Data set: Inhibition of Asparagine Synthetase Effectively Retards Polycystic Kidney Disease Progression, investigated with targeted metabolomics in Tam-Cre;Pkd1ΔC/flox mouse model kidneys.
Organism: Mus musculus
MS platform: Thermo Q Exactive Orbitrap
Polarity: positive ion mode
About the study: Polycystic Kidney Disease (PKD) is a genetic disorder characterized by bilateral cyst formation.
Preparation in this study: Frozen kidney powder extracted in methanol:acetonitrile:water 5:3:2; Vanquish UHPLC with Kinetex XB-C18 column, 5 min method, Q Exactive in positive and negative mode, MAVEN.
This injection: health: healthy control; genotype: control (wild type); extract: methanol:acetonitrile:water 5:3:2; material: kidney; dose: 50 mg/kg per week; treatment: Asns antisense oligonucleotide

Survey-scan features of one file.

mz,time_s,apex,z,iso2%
421.111,39,4.5e5,-,-
262.140,39,4.0e5,-,-
546.126,39,3.5e5,-,-
210.134,39,3.5e5,-,-
192.024,39,3.4e5,-,-
152.032,39,3.2e5,-,-
437.044,39,3.1e5,-,-
399.144,39,2.8e5,-,-
155.043,39,2.7e5,-,-
165.976,39,2.4e5,-,-
198.085,39,2.3e5,-,-
273.119,39,2.0e5,-,-
389.132,39,1.4e5,-,-
689.211,39,1.2e5,-,-
142.026,39,2.2e6,-,-
110.027,39,1.5e6,-,-
176.103,39,1.5e6,-,-
84.044,39,1.3e6,-,-
115.070,39,1.1e6,1,-
177.032,39,1.1e6,-,-
273.075,39,9.0e5,-,-
420.015,39,8.4e5,-,-
220.968,39,8.4e5,-,-
132.066,39,7.8e5,-,-
259.107,39,7.3e5,-,-
201.054,39,6.8e5,-,-
273.018,39,6.7e5,-,-
166.053,39,6.3e5,-,-
633.154,39,6.3e5,-,-
508.140,39,6.0e5,-,-
456.085,39,5.9e5,-,-
191.066,39,5.6e5,-,-
88.039,39,4.9e5,-,-
399.129,39,4.6e5,-,-
178.071,39,3.9e5,-,-
400.029,39,3.7e5,-,-
489.115,39,3.4e5,-,-
198.053,39,3.3e5,-,-
176.128,39,2.9e5,-,-
195.003,39,2.9e5,-,-
376.051,39,2.3e5,-,-
326.031,39,2.1e5,-,-
323.145,39,1.7e5,-,-
221.077,39,1.7e5,-,-
221.042,39,1.6e5,-,-
87.044,39,1.0e5,-,-
205.068,40,2.0e6,-,-
279.191,40,1.9e6,-,-
231.145,40,1.9e6,-,-
288.075,40,1.1e6,1,-
170.042,40,7.2e5,-,-
219.048,40,6.4e5,-,-
420.072,40,4.2e5,-,-
375.189,40,3.4e5,-,-
74.096,40,3.1e5,-,-
266.123,40,2.9e5,-,-
297.082,40,2.4e5,-,-
108.012,40,2.0e5,-,-
223.064,40,1.4e5,-,-
263.074,40,9.8e4,-,-
221.186,40,1.3e6,-,-
74.060,40,1.2e6,-,-
129.066,40,7.8e5,-,-
133.080,40,6.6e5,-,-
119.084,40,3.3e5,-,-
290.087,40,1.8e5,-,-
568.185,40,1.6e5,-,-
101.096,40,1.4e5,-,-
255.232,40,1.4e5,-,-
146.118,40,1.6e6,-,-
172.956,40,8.0e5,-,-
326.108,40,4.8e5,-,-
324.059,40,3.8e5,-,-
171.076,40,2.2e5,-,-
453.125,40,2.1e5,-,-
175.071,40,1.9e5,-,-
116.107,40,1.6e6,-,-
198.087,40,1.2e6,-,-
176.164,40,1.1e6,-,-
259.092,40,1.0e6,-,-
186.054,40,8.5e5,-,-
143.082,40,8.4e5,-,-
212.043,40,5.7e5,-,-
542.068,40,5.7e5,-,-
365.105,40,3.1e5,-,-
527.158,40,2.2e5,-,-
384.150,40,1.8e5,-,-
255.134,40,1.7e5,-,-
116.046,41,9.8e5,-,-
310.113,41,4.7e5,-,-
222.097,41,2.5e5,-,-
244.093,41,2.1e5,-,-
244.079,41,2.0e5,-,-
361.172,41,1.6e5,-,-
274.092,41,1.6e5,-,-
292.103,41,1.5e5,-,-
358.113,41,2.4e6,-,-
102.128,41,2.3e6,-,-
178.134,41,2.1e6,-,-
174.124,41,2.0e6,-,-
